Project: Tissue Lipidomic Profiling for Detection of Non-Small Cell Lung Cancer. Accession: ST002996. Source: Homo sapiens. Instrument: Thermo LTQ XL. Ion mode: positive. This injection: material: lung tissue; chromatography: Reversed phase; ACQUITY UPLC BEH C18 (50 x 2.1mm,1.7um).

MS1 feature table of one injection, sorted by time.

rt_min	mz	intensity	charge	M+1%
0.70	370.2902	8.2e6	-	-
0.70	286.3066	6.9e6	-	-
0.70	344.2745	6.5e6	-	-
0.70	134.0614	5.2e6	-	-
0.71	288.2854	1.2e7	-	-
0.71	460.2630	1.1e7	-	-
0.71	294.2389	6.1e6	-	-
0.73	272.2547	2.2e7	1	19
0.73	390.3524	1.4e7	1	35
0.73	307.2436	5.6e6	-	-
0.75	346.3271	5.0e7	1	21
0.77	302.3016	9.4e7	1	21
0.77	320.2524	1.9e7	-	-
0.77	334.2103	1.6e7	-	-
0.77	254.2445	8.0e6	-	-
0.77	597.3328	5.3e6	-	-
0.77	368.3089	5.3e6	-	-
0.79	296.2550	3.8e7	1	24
0.79	112.0859	2.0e7	-	-
0.79	318.2366	1.7e7	1	20
0.79	372.3064	1.7e7	1	24
0.79	532.3782	1.3e7	1	46
0.79	553.3073	8.2e6	-	-
0.79	316.3176	7.1e6	-	-
0.79	576.4032	6.9e6	1	38
0.81	488.3527	2.2e7	1	30
0.81	509.2818	1.4e7	-	-
0.81	278.2446	1.1e7	-	-
0.81	149.0217	9.3e6	-	-
0.81	337.2699	7.2e6	-	-
0.81	279.1558	5.5e6	-	-
0.83	400.3016	2.9e7	1	24
0.83	444.3271	2.7e7	1	27
0.83	465.2562	1.7e7	1	33
0.83	526.2871	1.5e7	1	30
0.83	468.3032	1.4e7	1	25
0.83	421.2306	1.4e7	-	-
0.83	405.2568	1.1e7	-	-
0.83	449.2825	8.9e6	-	-
0.83	190.1240	5.8e6	-	-
0.85	356.2756	2.1e7	1	28
0.85	424.3376	2.0e7	1	27
0.85	377.2047	9.5e6	-	-
0.85	326.3746	8.4e6	-	-
0.85	383.2751	7.5e6	-	-
0.85	442.3478	6.7e6	-	-
0.85	448.3371	6.3e6	-	-
0.85	361.2311	6.2e6	-	-
0.87	502.2875	7.1e7	1	28
0.87	544.3341	2.6e7	1	28
0.87	298.2708	2.3e7	1	23
0.87	336.2261	1.4e7	1	23
0.87	368.4211	1.3e7	-	-
0.87	284.2918	6.0e6	-	-
0.87	369.4242	5.6e6	-	-
0.87	678.4714	5.4e6	-	-
0.89	280.2603	2.7e7	1	21
0.89	398.3224	1.9e7	1	33
0.89	494.3190	1.1e7	1	31
0.91	520.3346	5.0e7	1	24
0.91	418.3845	7.9e6	-	-
0.91	528.3034	7.0e6	-	-
0.91	530.2824	5.2e6	-	-
0.93	300.2866	1.5e8	1	24
0.93	282.2762	1.2e8	1	21
0.93	374.3590	2.7e7	-	-
0.93	478.2878	9.4e6	-	-
0.93	342.3696	7.0e6	-	-
0.93	524.2930	6.9e6	-	-
0.93	324.2865	5.6e6	-	-
0.93	482.3192	5.2e6	-	-
0.95	330.3333	4.4e7	1	24
0.95	298.3437	1.5e7	1	31
0.95	339.2860	1.1e7	1	33
0.97	400.3742	1.6e7	1	32
0.99	400.3382	9.6e7	1	26
0.99	356.3485	4.0e7	1	18
0.99	184.0713	2.5e7	-	-
1.01	550.4412	9.3e6	-	-
1.01	523.2404	6.7e6	-	-
1.01	511.2980	5.2e6	-	-
1.03	426.3534	6.3e7	1	23
1.03	485.2839	1.1e7	1	44
1.03	502.3107	9.5e6	-	-
1.03	531.2690	8.4e6	-	-
1.03	650.3956	5.9e6	-	-
1.03	556.4363	5.8e6	-	-
1.04	518.3164	2.4e7	1	27
1.04	534.2906	1.4e7	-	-
1.04	463.1258	1.1e7	1	38
1.04	297.0794	7.6e6	-	-
1.04	445.1152	5.7e6	-	-
1.04	502.3691	5.5e6	-	-
1.04	371.0974	5.2e6	-	-
1.06	496.3347	5.9e8	1	29
1.06	512.4105	6.8e6	-	-
1.06	580.3549	6.1e6	-	-
1.08	594.3705	2.4e7	1	32
1.08	352.3177	1.0e7	-	-
1.08	530.3193	9.6e6	1	50
1.10	522.3506	4.1e7	1	36
1.10	620.3857	9.2e6	-	-
1.12	454.2885	3.4e7	1	25
1.12	444.3640	5.8e6	-	-
1.12	468.3849	5.8e6	-	-
1.14	480.3042	2.8e7	1	24
1.14	636.3805	5.7e6	-	-
1.18	254.2455	1.1e7	-	-
1.22	480.3407	1.2e7	1	32
1.22	534.4476	6.8e6	-	-
1.22	660.4171	6.5e6	-	-
1.24	326.3753	3.0e7	1	29
1.24	583.3194	1.4e7	-	-
1.24	601.3294	1.3e7	1	36
1.24	559.5151	9.9e6	-	-
1.24	402.3908	9.9e6	-	-
1.24	468.3213	8.5e6	1	33
1.24	560.5184	6.7e6	-	-
1.24	341.3023	5.8e6	-	-
1.26	280.2611	1.7e8	1	18
1.26	438.2942	4.3e7	1	20
1.26	526.3098	2.4e7	1	22
1.26	482.3563	2.3e7	1	27
1.26	263.2347	2.1e7	1	22
1.26	510.3512	9.6e6	-	-
1.28	358.3648	2.4e7	1	23
1.28	508.3723	1.0e7	-	-
1.28	533.4268	7.9e6	-	-
1.28	536.3306	6.5e6	-	-
1.30	464.3099	1.6e7	1	27
1.30	606.4071	5.7e6	-	-
1.31	513.3150	6.0e6	-	-
1.33	428.3702	1.3e8	1	27
1.33	650.4328	1.1e7	1	32
1.33	408.2895	7.7e6	-	-
1.35	562.3464	5.3e6	-	-
1.37	454.3852	7.9e6	-	-
1.39	554.1717	2.9e7	1	54
1.39	371.0984	2.4e7	1	33
1.39	354.3335	6.1e6	-	-
1.39	537.1458	5.4e6	-	-
1.43	297.2877	5.8e6	-	-
1.45	256.2608	9.8e7	1	17
1.47	1047.7217	9.7e6	1	52
1.49	524.3654	3.3e8	1	28
1.49	622.4009	2.1e7	1	40
1.49	700.4468	5.4e6	-	-
1.51	284.2827	1.5e7	-	-
1.53	265.2496	2.5e7	-	-
1.57	482.3188	9.1e7	1	30
1.60	282.2760	8.2e8	1	20
1.60	563.5446	1.2e8	1	36
1.60	247.2391	8.7e6	-	-
1.60	304.2576	7.8e6	-	-
1.60	664.4103	7.4e6	-	-
1.62	496.3513	1.5e7	1	28
1.62	484.3251	5.5e6	-	-
1.66	814.5502	7.8e6	1	51
1.68	508.3715	1.1e7	-	-
1.68	830.5445	7.9e6	1	55
1.70	296.2921	7.1e6	-	-
1.70	688.4483	6.4e6	-	-
1.78	466.3261	7.7e7	1	25
1.78	510.3885	1.3e7	-	-
1.78	828.5321	6.9e6	1	54
1.88	468.3427	1.2e7	-	-
1.88	546.4338	5.8e6	-	-
1.90	456.4020	8.8e6	-	-
1.92	409.3288	1.0e7	-	-
1.94	431.3104	6.5e6	-	-
2.01	558.4331	7.3e7	1	45
2.01	628.1903	4.5e7	1	63
2.05	371.0985	6.4e6	-	-
2.09	567.5778	5.2e6	-	-
2.11	284.2926	1.0e8	1	23
2.13	806.5479	1.4e7	1	51
2.13	593.5930	1.3e7	1	50
2.15	310.3083	1.5e8	1	20
2.15	791.5562	1.1e7	1	42
2.15	552.3981	9.8e6	1	42
2.17	619.6089	1.5e7	1	53
2.19	770.4890	5.6e6	-	-
2.21	790.5530	2.4e7	-	-
2.21	716.3937	7.3e6	1	55
2.26	788.5380	2.3e7	1	45
2.26	832.5613	7.6e6	1	53
2.26	367.3336	5.7e6	-	-
2.26	512.3905	5.6e6	-	-
2.28	336.3241	1.3e7	-	-
2.28	816.5677	1.1e7	1	58
2.34	456.4389	1.5e7	1	25
2.34	401.3392	6.5e6	-	-
2.36	814.5542	1.1e7	1	54
2.52	479.3713	1.1e7	1	42
2.58	431.1773	2.3e7	1	34
2.63	473.3161	7.6e6	-	-
2.69	538.1431	7.4e6	-	-
2.85	435.3455	5.6e6	-	-
2.95	702.2104	4.6e7	1	68
3.01	406.3271	1.3e7	1	23
